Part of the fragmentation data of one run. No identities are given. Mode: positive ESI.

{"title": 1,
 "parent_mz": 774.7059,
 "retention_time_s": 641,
 "moz": [74.0978,384.3205,665.5876,665.6129,685.5845,693.5942,701.6149,701.6467,739.5533,739.5853,774.6988],
 "i": [36,62,100,41,28,37,75,28,48,43,44]}

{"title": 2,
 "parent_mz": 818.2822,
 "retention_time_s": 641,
 "moz": [73.0501,207.0290,281.0521,299.0648,341.0111,341.0332,355.0416,355.0680,371.1041,429.0758,429.0918,445.1287,503.1065,638.5496,638.5883,643.4218,665.5920,741.2290,750.5681,774.5428,801.5736],
 "i": [5,6,47,11,7,19,4,76,66,19,23,34,86,15,28,21,31,22,100,51,17]}

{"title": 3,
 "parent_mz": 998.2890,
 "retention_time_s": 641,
 "moz": [73.0481,207.0306,266.9959,281.0540,297.0761,341.0214,355.0667,371.1028,399.3353,415.0368,429.0879,445.1209,503.1003,503.1255,519.1361,593.1772,663.5693,963.2460,963.2772,981.8661,981.9043,998.2798],
 "i": [3,4,9,9,3,20,51,51,3,8,38,32,13,3,5,3,16,22,6,7,3,100]}

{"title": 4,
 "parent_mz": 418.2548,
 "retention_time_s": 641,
 "moz": [46.0685,55.0577,83.0511,89.0597,91.0565,101.0619,105.0720,111.0453,119.0489,129.0548,183.1014,201.1136,255.1662,329.1595,401.1933,401.2228],
 "i": [61,7,10,7,8,21,14,39,3,57,27,89,25,33,16,100]}

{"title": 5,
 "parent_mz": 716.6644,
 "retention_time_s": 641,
 "moz": [105.0704,358.3111,384.3275,386.3389,399.3320,400.3541,401.3523,417.3856,518.4916,536.5015,554.5115,639.5688,667.5887,667.6167,680.5998,681.5670,681.6235,685.6146,698.6251,699.6282,699.6495,716.6683],
 "i": [6,7,33,14,6,46,21,18,8,61,35,13,6,17,8,6,100,5,5,34,14,10]}

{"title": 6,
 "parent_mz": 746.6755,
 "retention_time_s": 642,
 "moz": [355.3000,367.3063,384.3280,401.3530,665.5983,666.6020,669.6210,683.6057,701.6150,746.6677],
 "i": [4,3,45,36,100,3,5,23,52,13]}

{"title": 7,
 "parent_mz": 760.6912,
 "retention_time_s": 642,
 "moz": [131.0856,355.3045,367.3000,384.3292,401.3558,665.5986,666.5997,683.6117,697.6478,701.6195,760.6962],
 "i": [2,7,5,50,37,100,3,28,4,52,5]}

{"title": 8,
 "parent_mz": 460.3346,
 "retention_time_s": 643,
 "moz": [60.0831,80.0498,133.0830,167.0834,195.0645,213.1021,255.1391,255.1521,297.2007,339.2427,381.2848],
 "i": [5,10,6,2,2,13,12,5,35,69,100]}

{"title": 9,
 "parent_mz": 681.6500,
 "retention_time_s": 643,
 "moz": [100.1121,364.3548,381.3831,645.6248,663.6360,681.6479],
 "i": [5,10,35,100,26,44]}

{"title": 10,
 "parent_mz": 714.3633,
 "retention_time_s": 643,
 "moz": [145.0691,163.0741,364.3583,380.1585,381.3820,386.3419,387.3501,403.3556,412.3499,413.3611,429.3725,430.3783,645.6133,669.6038,669.6327,679.5398,695.6487,696.5386,696.6384,696.6750,697.6507,714.3636],
 "i": [5,19,7,13,81,24,16,8,8,16,6,7,72,7,23,7,11,10,100,7,7,46]}

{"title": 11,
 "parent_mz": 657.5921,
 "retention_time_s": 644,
 "moz": [105.0698,276.2711,355.3027,358.3089,358.3425,375.3356,384.3239,401.3524,612.4739,639.5778,639.6418],
 "i": [6,4,2,53,5,22,29,31,7,100,3]}

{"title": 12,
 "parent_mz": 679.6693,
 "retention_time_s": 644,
 "moz": [100.1126,134.0936,358.3192,364.3574,379.3497,381.3820,397.4127,423.3613,643.5881,643.6174,644.5989,661.5959,661.6569,679.6625],
 "i": [7,2,11,8,3,29,50,5,5,25,5,10,100,29]}

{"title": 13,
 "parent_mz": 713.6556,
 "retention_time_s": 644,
 "moz": [105.0680,276.2675,277.2745,383.3151,383.3450,386.3392,395.3412,403.3691,412.3539,414.3799,429.3808,646.6240,650.6620,668.6922,695.6391,696.6436,710.5885],
 "i": [2,7,2,3,3,32,3,12,24,3,16,2,3,2,100,5,3]}

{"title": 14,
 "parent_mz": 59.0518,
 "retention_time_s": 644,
 "moz": [41.0425,42.0130,42.0304,43.0199,53.0018,59.0500],
 "i": [5,23,12,100,3,11]}

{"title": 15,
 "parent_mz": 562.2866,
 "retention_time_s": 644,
 "moz": [111.0455,129.0543,133.0637,155.0738,163.0720,173.0815,201.1106,217.1068,227.1259,345.1451,345.1605,399.2081,526.4736,545.2556,562.2912],
 "i": [6,4,3,17,3,44,8,3,6,10,13,3,5,100,24]}

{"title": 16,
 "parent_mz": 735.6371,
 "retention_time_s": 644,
 "moz": [135.1186,173.0846,282.2755,283.2831,300.2859,373.3204,385.3305,400.3504,554.5009,555.5150,555.5396,572.5175,572.5424,573.5262,664.5754,664.6025,682.6035,718.5974,718.6406,735.6359],
 "i": [1,1,1,1,1,1,3,2,1,8,5,3,2,22,2,1,3,9,1,100]}

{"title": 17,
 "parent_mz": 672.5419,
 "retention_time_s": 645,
 "moz": [57.0746,95.0878,105.0689,133.0643,147.1221,163.0747,219.1779,241.2174,264.2705,269.2524,282.2701,427.3041,636.5737,636.5986,637.5451,654.5412,654.5984,655.5848,672.5492],
 "i": [2,9,7,10,3,3,7,53,4,85,11,14,17,6,11,9,49,12,100]}

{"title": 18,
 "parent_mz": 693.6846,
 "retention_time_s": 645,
 "moz": [100.1122,366.3708,383.4058,392.3987,409.4198,620.4067,675.6059,675.6694,675.7217,676.5425,693.6925],
 "i": [6,4,14,5,31,2,5,100,3,10,38]}

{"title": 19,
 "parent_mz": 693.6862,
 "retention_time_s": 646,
 "moz": [100.1122,366.3675,381.3705,383.4009,409.4100,675.5750,675.6706,676.4857,693.6765],
 "i": [6,2,4,15,16,2,100,4,21]}

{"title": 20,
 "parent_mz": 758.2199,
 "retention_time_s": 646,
 "moz": [74.0979,184.0728,281.0546,341.0128,384.3288,386.3400,395.3709,401.3585,403.3712,429.3791,503.1036,561.5056,665.5946,667.6055,681.6113,685.6368,695.6440,699.6073,713.6617,722.6503,723.5707,758.2091],
 "i": [15,74,19,9,16,27,12,9,9,17,8,12,8,20,15,8,100,13,23,10,8,19]}

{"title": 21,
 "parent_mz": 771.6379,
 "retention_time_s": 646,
 "moz": [122.1011,199.1436,272.2539,282.2808,384.3272,386.3461,400.3407,518.4960,536.4734,536.5081,639.5725,682.6475,703.6367,736.6619,771.6360],
 "i": [5,6,2,29,22,6,20,3,7,100,7,11,8,12,39]}

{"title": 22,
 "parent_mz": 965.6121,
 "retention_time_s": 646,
 "moz": [497.3210,646.6240,646.6431,647.6367,665.6077,683.3616,939.5864,939.6191,939.6747,947.8647,965.6226],
 "i": [1,3,2,7,7,8,17,5,2,3,100]}

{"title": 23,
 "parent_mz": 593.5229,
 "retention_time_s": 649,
 "moz": [109.1025,125.0718,252.2728,331.2784,334.2401,352.2421,379.3185,511.4879,539.4762,539.5005,557.4912,558.4663,575.4895,575.5210,593.5175],
 "i": [3,2,1,1,3,7,6,3,3,10,28,5,17,18,100]}

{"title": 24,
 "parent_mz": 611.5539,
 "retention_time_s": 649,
 "moz": [73.0485,147.0642,221.0834,222.0836,223.0798,266.9998,268.0018,268.9982,281.0544,282.0508,283.0492,327.9724,355.0716,355.0954,356.0700,357.0711,401.9892,402.9865,415.0505,417.0255,579.1233,611.5588],
 "i": [15,11,31,16,7,46,22,22,19,31,9,15,100,10,96,76,14,15,13,8,15,59]}

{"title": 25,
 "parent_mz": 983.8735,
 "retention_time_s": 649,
 "moz": [384.3249,401.3516,665.5947,666.5878,666.6027,666.6245,683.6061,947.8501,965.8627,983.8710],
 "i": [23,28,100,4,12,3,24,17,38,93]}

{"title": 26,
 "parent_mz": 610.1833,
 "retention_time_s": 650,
 "moz": [73.0479,147.0653,207.0309,221.0827,266.9978,281.0496,326.9647,355.0675,356.0678,371.1006,400.9830,415.0345,489.0506,577.1181,610.1788],
 "i": [11,10,2,30,35,33,7,100,3,4,18,9,4,2,41]}

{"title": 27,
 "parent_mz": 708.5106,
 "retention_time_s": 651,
 "moz": [383.1376,439.2019,495.2640,551.3239,607.3882,663.4492,664.4536,685.4382,708.5086],
 "i": [4,14,48,46,59,100,4,8,50]}

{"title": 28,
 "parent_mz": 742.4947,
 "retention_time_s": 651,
 "moz": [80.0508,439.2003,495.2627,544.5005,551.3257,607.3871,663.4496,708.6080,742.4928],
 "i": [100,13,41,2,38,43,75,5,89]}

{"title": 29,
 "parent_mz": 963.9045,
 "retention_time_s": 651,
 "moz": [364.3563,381.3846,645.6277,663.6402,927.8794,945.8911,963.9055],
 "i": [2,7,60,15,6,20,100]}

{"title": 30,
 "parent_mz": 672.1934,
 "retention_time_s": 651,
 "moz": [80.0506,85.1038,95.0880,107.0517,133.0640,145.0660,147.0777,147.0854,163.0792,189.0905,191.1803,207.1048,265.1187,269.2458,325.1419,343.1495,397.3747,587.4686,618.5220,654.5870],
 "i": [100,3,3,11,5,11,6,4,13,2,2,7,3,17,13,17,3,4,12,44]}

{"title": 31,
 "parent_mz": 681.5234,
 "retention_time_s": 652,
 "moz": [381.3820,383.1365,384.1400,439.2015,440.2051,495.2623,496.2657,552.3279,607.3865,608.3886,645.6254,664.4501,665.4594],
 "i": [5,4,3,6,13,11,84,68,7,56,12,100,3]}

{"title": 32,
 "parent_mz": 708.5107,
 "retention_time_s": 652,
 "moz": [383.1445,439.2023,495.2661,551.3276,607.3913,663.4520,664.4522,685.4343,708.5115],
 "i": [5,13,55,51,70,100,7,17,55]}

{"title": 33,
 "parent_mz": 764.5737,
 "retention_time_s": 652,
 "moz": [100.1115,102.0913,102.1285,383.1420,439.1925,439.2143,495.2682,551.3273,607.3875,608.3973,663.4496,663.5013,664.4398,708.5837,708.6124,708.6481,764.5651],
 "i": [3,3,100,5,10,7,46,23,15,4,27,3,2,4,4,3,45]}

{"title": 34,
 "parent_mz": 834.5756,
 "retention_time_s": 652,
 "moz": [102.1288,439.2126,495.2522,495.2719,551.2932,551.3290,607.3973,636.5751,663.4532,686.4409,834.5759],
 "i": [8,11,9,8,5,18,22,7,100,5,8]}

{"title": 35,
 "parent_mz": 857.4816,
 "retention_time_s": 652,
 "moz": [116.9680,195.0355,195.1074,663.4346,677.5776,686.4273,686.4554,857.4818],
 "i": [12,100,2,4,4,17,5,25]}

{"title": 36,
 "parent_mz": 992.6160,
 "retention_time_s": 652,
 "moz": [330.1709,495.2615,551.3172,607.3878,663.4521,680.4821],
 "i": [9,3,9,21,100,13]}

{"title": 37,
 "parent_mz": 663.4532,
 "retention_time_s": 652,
 "moz": [327.0785,383.1401,439.2014,440.2020,495.2625,496.2669,551.3241,552.3291,607.3865,608.3909,663.4479],
 "i": [11,23,45,2,98,5,100,5,81,5,57]}

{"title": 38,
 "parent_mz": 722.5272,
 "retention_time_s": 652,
 "moz": [60.0835,327.0779,383.1396,439.2038,493.7029,495.2649,551.3267,607.3857,663.4501,722.5259],
 "i": [6,12,25,42,2,80,48,46,93,100]}

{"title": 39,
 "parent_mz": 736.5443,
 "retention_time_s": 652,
 "moz": [73.8752,74.0978,327.0809,383.1329,439.1844,439.2138,495.2646,551.2993,551.3310,551.3792,581.5135,607.3853,607.4103,663.4467,663.4730,664.4399,736.5366],
 "i": [3,36,2,4,2,8,29,3,10,1,1,7,6,16,4,1,100]}

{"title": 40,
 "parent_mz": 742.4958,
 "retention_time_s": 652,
 "moz": [80.0508,439.2048,495.2650,551.3292,607.3907,663.4515,664.4512,742.4929],
 "i": [100,5,24,27,34,65,2,55]}

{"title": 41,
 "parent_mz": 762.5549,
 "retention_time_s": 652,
 "moz": [80.0508,83.0888,100.1131,327.0746,383.1392,409.2983,439.2024,439.2198,495.2664,495.3185,551.3289,600.5309,607.3627,607.3964,607.4496,663.4280,663.4488,663.4707,667.6031,742.5239,745.3959,762.5548],
 "i": [19,4,29,2,10,3,22,6,75,4,63,3,11,27,3,6,12,8,3,3,6,100]}

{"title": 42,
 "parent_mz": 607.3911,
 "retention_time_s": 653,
 "moz": [252.2739,264.2662,327.0822,335.2450,383.1310,383.1475,439.2026,493.7070,495.2041,495.2645,536.5351,551.3281,607.3844],
 "i": [3,6,13,3,12,12,55,3,3,100,3,51,71]}

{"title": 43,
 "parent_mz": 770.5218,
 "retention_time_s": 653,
 "moz": [93.0548,106.0840,108.0804,117.0736,131.0829,143.0839,145.1005,157.0995,173.1378,286.2226,337.2985,355.3003,367.3097,384.3247,401.3436,401.3620,665.6017,685.4325,701.4082,701.6008,753.6135,770.5250],
 "i": [2,3,56,3,3,5,4,4,3,5,3,15,7,95,16,9,24,100,17,11,5,27]}

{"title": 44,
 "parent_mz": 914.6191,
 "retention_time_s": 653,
 "moz": [122.0974,207.1603,235.1558,252.1819,495.2627,551.3304,607.3972,607.4190,663.4537,664.4668,680.4769],
 "i": [8,4,13,16,5,7,11,6,100,4,6]}

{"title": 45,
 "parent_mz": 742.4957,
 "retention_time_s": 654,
 "moz": [80.0510,439.2061,495.2658,551.3287,607.3888,663.4531,742.4934],
 "i": [100,8,28,28,38,68,60]}

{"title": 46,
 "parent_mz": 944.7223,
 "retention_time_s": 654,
 "moz": [80.0506,383.1371,439.2045,439.2347,495.2653,551.3301,572.5200,607.3851,607.4270,608.3991,663.4507,664.4433,665.4340],
 "i": [12,7,16,3,58,53,6,48,4,4,100,4,4]}

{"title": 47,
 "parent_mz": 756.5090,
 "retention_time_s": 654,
 "moz": [94.0665,384.3248,386.3473,439.1946,495.2686,551.2997,551.3447,607.3907,663.4390,663.4737,685.4239,738.5817,756.5188],
 "i": [27,3,6,3,6,3,5,13,12,7,100,2,7]}

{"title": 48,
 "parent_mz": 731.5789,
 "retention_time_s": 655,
 "moz": [105.0688,355.2968,384.3302,385.3239,401.3482,402.3591,404.3582,414.3658,414.3973,415.3760,431.3770,431.4030,432.4010,668.5912,668.6267,686.6233,695.6263,695.6826,696.6443,714.6482,714.6990],
 "i": [2,3,16,13,12,19,3,29,5,19,4,5,9,2,10,3,7,4,100,35,3]}

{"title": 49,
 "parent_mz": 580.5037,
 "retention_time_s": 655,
 "moz": [57.0700,93.0721,121.1044,135.1115,252.2685,254.2814,264.2689,270.2839,280.2535,282.2756,291.2347,324.3268,326.2667,562.5030,562.5345],
 "i": [6,12,14,5,20,26,60,7,28,100,42,15,22,59,68]}

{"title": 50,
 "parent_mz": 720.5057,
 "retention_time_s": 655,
 "moz": [299.2621,384.3315,385.3292,386.3285,401.3482,402.3524,402.3763,403.3622,523.4733,551.3377,594.4958,594.5259,665.5858,665.6234,666.5782,667.5983,685.5942,685.6185,703.6187,703.6521,703.6722,720.5031],
 "i": [11,8,23,15,10,14,5,15,7,6,8,7,6,4,7,100,11,13,37,13,4,7]}

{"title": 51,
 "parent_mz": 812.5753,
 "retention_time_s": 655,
 "moz": [150.1271,167.1431,277.2057,294.2410,384.3225,632.5425,632.5609,650.5336,667.6131,695.6407,720.6459,759.5830,812.5767],
 "i": [100,2,4,4,3,4,20,3,10,2,6,7,10]}

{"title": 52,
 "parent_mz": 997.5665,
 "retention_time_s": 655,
 "moz": [330.1831,335.1247,495.2779,551.3412,607.3901,607.4160,663.4315,663.4542,685.4483],
 "i": [4,100,15,18,22,24,29,36,22]}

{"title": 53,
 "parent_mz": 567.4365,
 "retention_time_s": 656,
 "moz": [69.0692,95.0879,96.0878,121.1003,189.1671,259.2388,260.2447,265.2672,272.2578,273.2595,276.2684,277.2683,278.2567,301.1423,361.2799,368.3132,369.3105,503.4944,531.4838,531.5026,549.5016,567.4323],
 "i": [2,3,3,3,3,8,6,4,6,9,23,28,4,23,3,4,2,4,12,3,43,100]}

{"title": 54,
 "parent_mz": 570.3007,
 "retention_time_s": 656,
 "moz": [69.0734,101.0601,107.0569,119.0505,133.0670,135.1189,145.0632,147.0804,163.0699,163.0831,181.0839,181.0919,195.1033,219.1019,266.2527,294.2470,301.1419,301.1559,325.1489,343.1536,552.5447,570.3012],
 "i": [15,7,11,4,33,17,43,17,20,9,14,5,10,5,23,24,37,31,45,26,100,68]}

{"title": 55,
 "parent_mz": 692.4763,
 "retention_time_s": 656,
 "moz": [147.1215,184.0733,411.3929,423.3504,439.2053,495.2655,495.4838,496.2669,537.4976,551.3360,551.4834,551.5020,607.3835,607.4143,657.5473,663.4439,663.4907,674.6375,674.6620],
 "i": [2,15,2,2,12,53,3,2,6,32,5,5,45,6,5,100,4,4,3]}

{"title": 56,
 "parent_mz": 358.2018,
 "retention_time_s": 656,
 "moz": [46.0683,65.0453,80.0508,107.0507,265.0591,341.0940],
 "i": [50,5,100,7,3,56]}

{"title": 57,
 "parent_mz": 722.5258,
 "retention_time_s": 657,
 "moz": [60.0829,383.1460,439.2040,495.2627,551.3262,607.3898,663.4490,722.5256],
 "i": [5,2,8,30,32,38,70,100]}

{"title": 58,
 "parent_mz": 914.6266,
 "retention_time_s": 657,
 "moz": [207.1592,235.1537,252.1808,439.2060,495.2635,551.3271,607.3837,663.4504,664.4448,680.4902,914.6367],
 "i": [6,18,23,4,17,18,29,100,4,6,7]}

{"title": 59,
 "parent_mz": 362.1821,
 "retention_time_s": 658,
 "moz": [55.0562,73.0297,80.0492,83.0487,101.0614,111.0432,113.0573,129.0881,155.0682,173.0802,173.0940,217.1044,345.1490],
 "i": [3,6,5,7,10,15,7,5,33,34,4,25,100]}

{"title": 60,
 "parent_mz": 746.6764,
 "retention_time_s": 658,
 "moz": [131.0868,355.2992,384.3260,401.3534,665.5942,666.5927,683.6112,701.6168],
 "i": [2,3,38,32,100,2,24,53]}

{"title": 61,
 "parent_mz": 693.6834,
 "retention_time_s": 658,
 "moz": [100.1144,364.3561,381.3808,394.3996,411.4352,423.3566,552.5470,657.6603,675.6716,693.6860],
 "i": [4,4,19,3,16,6,2,2,100,54]}

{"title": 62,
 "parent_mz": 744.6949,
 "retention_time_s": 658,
 "moz": [80.0494,105.0698,355.2931,382.3015,384.3243,386.3369,401.3520,403.3640,414.3801,496.2695,665.4740,667.6038,668.6177,681.6005,685.6211,685.6595,699.6154,726.5675,726.6035,744.6942],
 "i": [4,2,3,3,18,26,9,17,2,2,6,100,2,7,37,2,3,7,3,20]}

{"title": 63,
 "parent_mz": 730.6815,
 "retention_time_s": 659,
 "moz": [105.0705,355.3105,384.3240,386.3414,401.3514,403.3650,414.3714,431.3974,667.6090,685.4457,685.6178,694.6241,695.5475,695.6420,712.5791,712.6067,713.6468],
 "i": [4,2,39,37,29,17,21,9,100,4,39,5,2,65,2,2,22]}

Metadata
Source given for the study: unidentified soil organisms
Mass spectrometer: TripleTOF 5600
Study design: Untargeted metabolomics of soil samples was used to study how soil metabolites change under different nitrogen deposition conditions.
Method: positive mode, TripleTOF 5600
Material: soil
Project: Nitrogen deposition soil samples
